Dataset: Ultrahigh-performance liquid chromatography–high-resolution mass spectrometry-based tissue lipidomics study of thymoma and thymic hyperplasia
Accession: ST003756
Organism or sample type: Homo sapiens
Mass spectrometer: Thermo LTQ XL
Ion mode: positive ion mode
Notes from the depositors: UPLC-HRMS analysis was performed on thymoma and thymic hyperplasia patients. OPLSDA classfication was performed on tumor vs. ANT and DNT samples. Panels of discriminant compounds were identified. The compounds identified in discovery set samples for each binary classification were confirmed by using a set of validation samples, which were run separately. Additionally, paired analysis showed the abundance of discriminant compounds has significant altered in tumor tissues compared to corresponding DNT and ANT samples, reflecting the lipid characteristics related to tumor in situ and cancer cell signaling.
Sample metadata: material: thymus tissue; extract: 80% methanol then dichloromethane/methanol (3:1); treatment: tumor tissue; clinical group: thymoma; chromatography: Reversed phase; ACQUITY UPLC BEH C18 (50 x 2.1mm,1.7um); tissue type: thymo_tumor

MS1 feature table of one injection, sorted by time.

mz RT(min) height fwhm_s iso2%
761.027 8.93 6.2e3 13 -
916.542 8.93 5.8e3 22 -
761.070 8.93 5.5e3 11 -
760.298 8.93 5.5e3 14 -
761.373 8.93 5.2e3 11 -
945.541 8.93 5.0e3 24 -
761.235 8.93 5.0e3 7 -
198.723 8.93 5.0e3 22 -
782.564 8.95 5.8e4 16 -
273.493 8.95 1.5e4 18 -
198.708 8.95 1.2e4 11 -
760.383 8.95 9.8e3 13 -
798.538 8.95 9.6e3 11 -
1175.353 8.95 8.0e3 6 -
760.278 8.95 7.8e3 11 -
763.027 8.95 6.7e3 14 -
825.614 8.95 5.9e3 10 -
761.384 8.95 5.7e3 14 -
761.063 8.95 5.1e3 14 -
761.144 8.95 4.9e3 14 -
190.148 8.96 2.4e4 18 -
876.550 8.96 2.0e4 21 21
198.711 8.96 1.3e4 8 -
190.399 8.96 1.1e4 18 -
771.573 8.96 9.1e3 13 -
820.616 8.96 7.5e3 7 -
796.584 8.96 7.3e3 14 -
618.262 8.96 7.1e3 12 -
761.752 8.96 7.1e3 15 -
810.763 8.96 7.1e3 8 -
966.033 8.96 6.9e3 7 -
754.532 8.96 5.2e3 14 -
760.989 8.96 4.9e3 8 -
241.511 8.96 4.9e3 5 -
761.014 8.96 4.9e3 10 -
315.442 8.96 4.6e3 7 -
761.152 8.96 4.4e3 13 -
196.739 8.96 4.1e3 22 -
810.562 8.98 4.1e4 7 -
811.636 8.98 3.2e4 14 -
196.819 8.98 2.1e4 7 -
810.703 8.98 1.1e4 6 -
848.554 8.98 1.0e4 21 -
794.840 8.98 9.1e3 18 -
760.239 8.98 8.1e3 7 -
944.539 8.98 7.9e3 21 -
429.350 8.98 7.8e3 7 -
760.206 8.98 6.0e3 9 -
760.285 8.98 5.3e3 9 -
761.168 8.98 5.1e3 8 -
821.075 8.98 4.9e3 10 -
760.102 8.98 4.4e3 7 -
811.576 8.99 3.4e4 16 -
760.671 8.99 3.3e4 16 -
783.567 8.99 2.5e4 15 -
760.454 8.99 1.6e4 15 -
810.517 8.99 1.4e4 16 -
761.472 8.99 1.1e4 9 -
196.251 8.99 7.8e3 12 -
760.968 8.99 6.7e3 16 -
760.927 8.99 6.7e3 16 -
760.662 9.01 2.6e4 8 -
764.592 9.01 2.2e4 18 -
832.579 9.01 2.0e4 17 -
760.721 9.01 1.9e4 12 -
283.741 9.01 1.7e4 29 -
761.522 9.01 1.6e4 10 -
760.766 9.01 1.4e4 13 -
760.399 9.01 1.2e4 13 -
926.565 9.01 1.2e4 17 -
760.841 9.01 1.0e4 17 -
824.612 9.01 8.6e3 16 -
760.802 9.01 7.8e3 17 -
761.785 9.01 6.7e3 7 -
772.074 9.01 6.2e3 13 -
198.704 9.01 4.6e3 15 -
794.567 9.02 1.7e4 16 -
811.663 9.02 1.2e4 13 -
761.481 9.02 9.6e3 18 -
760.391 9.02 8.1e3 16 -
760.327 9.02 7.9e3 13 -
202.903 9.02 7.1e3 15 -
760.364 9.02 6.9e3 15 -
812.633 9.02 6.7e3 8 -
760.914 9.02 6.1e3 5 -
761.034 9.02 6.1e3 9 -
760.980 9.02 5.6e3 10 -
761.054 9.02 5.4e3 15 -
820.572 9.02 5.3e3 8 -
813.287 9.02 4.6e3 8 -
761.103 9.02 4.4e3 11 -
202.652 9.04 1.4e4 15 -
810.367 9.04 4.3e3 11 -
196.371 9.04 4.3e3 12 -
810.540 9.06 2.2e4 13 -
706.573 9.06 1.6e4 14 -
810.711 9.06 1.4e4 10 -
833.582 9.06 1.2e4 15 -
810.481 9.06 1.1e4 10 -
810.392 9.06 7.0e3 11 -
811.731 9.06 6.2e3 10 -
1010.528 9.06 5.0e3 22 -
760.622 9.07 7.5e4 8 11
810.566 9.07 5.2e4 10 17
810.534 9.07 2.4e4 12 -
810.524 9.07 1.9e4 13 -
810.496 9.07 1.3e4 11 -
734.604 9.07 1.2e4 6 -
198.715 9.07 1.1e4 12 -
564.532 9.07 8.4e3 9 -
122.125 9.07 7.2e3 31 -
810.411 9.07 7.2e3 9 -
194.060 9.07 6.0e3 19 -
618.248 9.07 5.4e3 10 -
898.570 9.07 4.6e3 12 -
760.887 9.07 4.6e3 11 -
810.638 9.09 6.0e4 11 -
810.678 9.09 1.8e4 16 -
810.694 9.09 1.5e4 13 -
810.442 9.09 1.0e4 10 -
810.470 9.09 9.4e3 14 -
812.644 9.09 8.4e3 11 -
760.561 9.10 7.8e4 6 -
757.622 9.10 5.5e4 16 -
810.651 9.10 2.6e4 12 -
783.635 9.10 2.5e4 14 -
760.470 9.10 1.1e4 6 -
786.536 9.10 7.8e3 13 -
788.627 9.10 6.5e3 8 -
338.340 9.10 5.4e3 6 -
198.712 9.12 7.3e3 9 -
994.554 9.12 4.2e3 9 -
732.588 9.15 9.6e3 13 -
796.619 9.17 2.1e4 16 18
760.501 9.17 7.2e3 7 -
488.392 9.17 4.4e3 18 -
810.444 9.17 4.3e3 8 -
662.570 9.20 7.3e4 14 8
608.523 9.20 1.5e4 14 -
636.554 9.22 9.7e3 12 -
747.572 9.22 6.2e3 19 -
550.554 9.22 5.7e3 9 -
770.568 9.22 5.1e3 18 -
566.548 9.23 1.8e4 13 -
670.185 9.23 8.7e3 11 28
550.626 9.23 6.3e3 37 -
582.579 9.23 5.7e3 9 -
782.603 9.27 2.0e4 13 11
746.568 9.27 1.4e4 15 -
811.575 9.27 4.5e3 4 -
708.510 9.30 5.6e4 24 12
324.216 9.30 1.7e4 16 -
758.604 9.30 6.2e3 12 -
174.160 9.32 7.3e4 41 -
145.169 9.32 6.8e4 41 -
862.628 9.37 7.5e3 14 -
613.183 9.37 5.0e3 17 -
786.557 9.39 2.6e4 9 -
787.493 9.40 4.2e3 7 -
196.823 9.42 1.0e4 12 -
786.474 9.44 8.3e3 11 -
537.533 9.44 6.5e3 13 -
786.634 9.46 5.7e4 17 13
787.634 9.46 2.8e4 18 -
692.520 9.46 1.0e4 15 -
582.591 9.46 9.1e3 11 -
797.588 9.46 6.3e3 13 -
786.405 9.46 5.9e3 5 -
786.349 9.46 5.4e3 16 -
786.881 9.46 5.4e3 12 -
842.579 9.46 4.3e3 19 -
786.272 9.46 4.2e3 13 -
808.579 9.47 3.3e4 16 -
902.566 9.47 1.9e4 14 14
196.652 9.47 1.3e4 20 -
874.571 9.47 7.2e3 12 -
970.553 9.47 7.1e3 14 -
786.312 9.47 4.9e3 15 -
786.359 9.49 5.0e3 18 -
196.778 9.49 4.3e3 14 -
787.553 9.50 1.3e4 20 -
196.903 9.50 6.6e3 9 -
787.717 9.50 6.5e3 10 -
798.090 9.50 5.5e3 7 -
693.523 9.50 4.8e3 14 -
824.552 9.50 4.7e3 12 -
786.850 9.50 4.5e3 12 -
787.729 9.50 4.4e3 14 -
178.037 9.50 4.3e3 7 -
786.652 9.52 2.3e4 14 29
840.571 9.52 2.3e4 23 -
196.822 9.52 1.1e4 19 -
786.513 9.52 1.0e4 18 -
786.488 9.52 8.7e3 20 -
787.526 9.54 9.7e3 13 -
786.577 9.55 6.4e4 19 13
786.504 9.55 1.7e4 13 -
786.741 9.55 1.0e4 15 -
273.493 9.55 7.2e3 12 -
787.693 9.55 6.8e3 15 -
942.559 9.55 6.0e3 19 -
786.369 9.55 4.7e3 10 -
592.564 9.55 4.7e3 16 -
786.792 9.55 4.5e3 18 -
786.479 9.57 1.0e4 10 -
786.463 9.57 8.9e3 16 -
786.425 9.59 6.5e3 16 -
196.903 9.59 5.7e3 8 -
774.621 9.59 4.3e3 8 -
786.548 9.60 2.3e4 20 -
809.649 9.60 2.3e4 19 -
786.658 9.60 1.8e4 16 -
786.413 9.60 4.6e3 7 -
786.436 9.60 4.4e3 5 -
768.506 9.62 6.3e3 14 -
786.463 9.62 4.5e3 9 -
746.624 9.64 1.1e4 14 64
751.592 9.64 9.4e3 20 -
660.554 9.64 5.7e3 18 -
600.518 9.64 4.3e3 13 -
768.605 9.65 6.4e3 12 -
729.605 9.65 4.2e3 12 -
540.533 9.67 2.0e4 12 -
658.538 9.69 1.3e4 14 -
728.602 9.69 5.4e3 17 -
644.594 9.69 4.9e3 12 -
777.607 9.69 4.4e3 17 -
745.620 9.70 2.3e4 16 -
786.567 9.70 2.1e4 6 -
686.569 9.70 1.6e4 13 -
820.617 9.70 1.3e4 14 -
884.518 9.70 9.2e3 17 -
688.585 9.70 8.4e3 11 -
585.591 9.70 5.4e3 13 -
856.524 9.70 5.2e3 12 -
198.715 9.70 5.1e3 32 -
972.492 9.70 4.9e3 20 -
192.141 9.70 4.2e3 13 -
158.117 9.70 4.2e3 61 -
824.613 9.72 3.0e4 20 -
790.531 9.72 1.4e4 17 -
758.604 9.72 8.0e3 15 -
786.658 9.74 4.4e3 6 -
144.065 9.74 4.3e3 17 -
186.148 9.74 4.1e3 16 -
768.531 9.75 1.3e4 7 -
787.572 9.75 5.1e3 6 -
627.500 9.75 5.0e3 19 -
712.585 9.77 4.9e3 14 -
624.553 9.77 4.9e3 11 -
684.554 9.77 4.5e3 20 -
275.277 9.79 4.2e3 40 -
760.603 9.81 4.6e3 4 -
759.607 9.81 4.5e3 17 -
796.619 9.82 6.3e4 15 9
823.636 9.82 6.2e3 18 -
137.045 9.84 1.8e4 24 -
784.582 9.84 1.0e4 15 -
198.718 9.84 4.2e3 11 -
125.070 9.88 4.6e3 71 -
116.143 9.91 3.7e4 79 -
822.633 9.91 1.0e4 16 -
622.538 9.91 5.1e3 11 -
640.622 9.93 2.0e4 15 -
150.112 9.93 6.1e3 37 -
650.569 9.93 5.2e3 15 -
826.630 9.97 4.5e3 13 -
522.595 10.02 1.0e4 19 -
836.614 10.04 7.2e4 16 5
770.567 10.04 8.6e3 13 -
684.044 10.07 4.9e3 15 -
684.068 10.09 5.6e3 15 -
684.055 10.09 4.3e3 8 -
685.143 10.11 1.5e4 15 -
684.112 10.11 1.2e4 11 -
198.711 10.11 1.0e4 15 -
684.181 10.12 6.8e4 17 -
712.204 10.12 4.8e3 13 -
684.225 10.14 7.8e4 14 -
684.163 10.14 2.7e4 15 44
684.268 10.14 1.6e4 15 -
684.290 10.14 1.4e4 16 -
684.121 10.14 1.3e4 16 54
684.133 10.14 1.2e4 13 68
552.533 10.14 1.0e4 12 -
685.282 10.14 9.4e3 9 -
686.266 10.14 9.3e3 15 -
685.121 10.14 9.1e3 14 -
688.219 10.14 7.8e3 8 -
712.258 10.14 5.1e3 10 -
180.101 10.14 4.4e3 8 -
684.469 10.14 4.3e3 8 -
747.560 10.14 4.1e3 19 -
685.175 10.15 4.0e4 8 -
686.172 10.15 3.4e4 8 18
740.262 10.15 3.3e4 15 -
196.821 10.15 1.5e4 21 -
171.303 10.15 1.1e4 16 -
686.287 10.15 7.0e3 19 -
816.570 10.15 6.1e3 7 -
794.838 10.15 5.5e3 19 -
171.178 10.15 4.6e3 14 -
687.246 10.15 4.6e3 17 -
684.003 10.15 4.6e3 11 -
686.087 10.15 4.3e3 12 -
171.053 10.17 1.4e4 17 -
750.588 10.17 1.4e4 18 -
686.257 10.17 1.1e4 19 -
685.099 10.17 8.1e3 7 -
685.114 10.17 7.7e3 18 -
834.594 10.17 6.8e3 17 -
686.096 10.17 6.4e3 11 -
171.552 10.17 6.1e3 18 -
748.602 10.17 6.0e3 14 -
685.085 10.17 5.9e3 6 -
198.716 10.17 5.8e3 17 -
813.656 10.17 5.0e3 17 -
683.975 10.17 4.4e3 10 -
684.451 10.17 4.3e3 9 -
745.619 10.19 3.2e4 18 -
690.192 10.19 1.7e4 16 -
273.493 10.19 9.7e3 16 -
685.107 10.19 7.6e3 16 -
685.093 10.19 5.3e3 15 -
684.175 10.20 7.2e4 11 -
741.264 10.20 1.9e4 15 25
687.174 10.20 1.6e4 5 -
196.824 10.20 1.3e4 7 -
813.586 10.20 5.6e3 8 -
685.322 10.20 5.3e3 18 -
687.289 10.20 4.4e3 10 -
669.182 10.20 4.3e3 12 -
705.129 10.20 4.2e3 5 -
684.144 10.22 2.3e4 11 -
684.256 10.22 2.2e4 19 -
690.206 10.22 1.4e4 9 -
812.654 10.22 1.2e4 16 -
685.270 10.22 1.1e4 15 -
686.116 10.22 8.4e3 14 -
198.708 10.22 6.3e3 11 -
812.661 10.22 6.1e3 11 -
735.211 10.22 4.4e3 21 -
429.304 10.22 4.4e3 9 -
684.296 10.23 1.2e4 9 -
839.631 10.23 1.2e4 34 -
684.283 10.23 9.7e3 16 -
685.079 10.23 5.2e3 16 -
603.508 10.23 4.3e3 10 -
691.191 10.25 5.2e3 17 -
812.669 10.25 4.2e3 7 -
801.616 10.27 1.9e4 25 -
797.648 10.27 9.1e3 23 -
689.215 10.27 5.0e3 8 -
838.629 10.28 2.5e4 30 -
198.714 10.28 6.3e3 22 -
196.820 10.30 1.2e4 11 -
684.164 10.31 1.3e4 10 -
800.613 10.33 3.6e4 27 -
218.138 10.33 4.3e3 35 -
782.565 10.37 6.0e3 27 -
824.612 10.38 1.5e4 17 -
688.215 10.42 4.7e3 11 -
196.816 10.43 7.6e3 6 -
825.615 10.43 6.9e3 17 -
198.709 10.43 4.6e3 22 -
198.705 10.45 5.0e3 16 -
768.568 10.45 4.3e3 14 -
771.634 10.47 5.3e3 17 -
586.538 10.49 6.1e3 17 -
331.339 10.49 4.9e3 15 -
732.551 10.50 7.7e3 20 -
550.626 10.56 7.1e3 42 -
754.571 10.58 1.6e4 17 -
634.538 10.59 1.8e4 14 -
823.636 10.59 1.0e4 23 -
778.571 10.59 5.1e3 16 -
749.612 10.61 7.5e3 22 -
502.290 10.61 5.6e3 16 -
746.575 10.61 4.8e3 11 -
662.570 10.63 2.1e4 17 9
755.575 10.63 6.2e3 16 -
688.585 10.65 1.8e4 18 -
752.555 10.65 4.3e3 34 -
784.583 10.67 4.3e4 15 6
660.554 10.67 1.7e4 16 -
114.091 10.67 8.4e3 64 -
822.633 10.68 1.9e4 18 -
612.554 10.72 2.7e4 17 8
689.588 10.72 9.1e3 15 -
302.305 10.76 1.2e4 292 -
584.523 10.76 1.2e4 18 -
318.299 10.76 6.2e3 80 -
794.567 10.77 5.6e4 14 -
198.714 10.77 4.7e3 25 -
102.125 10.83 4.7e3 17 -
109.075 10.86 5.9e3 16 -
384.934 10.88 7.2e3 238 -
848.648 10.88 6.5e3 18 -
464.371 10.88 5.1e3 42 -
196.820 10.90 6.3e3 7 -
